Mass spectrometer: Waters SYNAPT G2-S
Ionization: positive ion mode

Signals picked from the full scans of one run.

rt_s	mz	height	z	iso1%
762	625.5279	6.4e2	-	-
762	430.3888	5.8e2	-	-
762	802.5858	5.1e2	-	-
762	754.6529	3.9e2	-	-
765	461.1971	2.3e3	1	35
765	297.0469	1.7e3	-	-
765	596.4707	1.7e3	1	57
765	356.1919	1.3e3	-	-
765	444.2431	1.2e3	-	-
765	110.0717	1.1e3	-	-
765	745.5399	9.4e2	-	-
765	813.6436	8.5e2	-	-
765	263.0418	8.4e2	-	-
765	815.6398	8.4e2	-	-
765	705.4922	8.0e2	-	-
765	787.5826	7.4e2	-	-
765	143.9598	7.0e2	-	-
765	801.6285	7.0e2	-	-
765	701.5285	6.5e2	-	-
765	740.6410	6.1e2	-	-
765	801.5653	6.0e2	-	-
765	362.3032	5.7e2	-	-
765	153.1139	5.6e2	-	-
765	512.4173	5.2e2	-	-
765	719.4825	5.2e2	-	-
765	715.5514	4.3e2	-	-
769	333.0958	1.8e3	-	-
769	832.6912	1.4e3	1	50
769	677.4736	9.8e2	-	-
769	650.4845	9.4e2	-	-
769	136.0875	8.0e2	-	-
769	699.5042	7.5e2	-	-
769	733.5020	7.4e2	-	-
769	220.1124	7.3e2	-	-
769	684.5733	7.2e2	-	-
769	388.3938	7.1e2	-	-
769	692.4911	6.8e2	-	-
769	618.8334	6.4e2	-	-
769	660.3436	6.1e2	-	-
769	204.1251	5.3e2	-	-
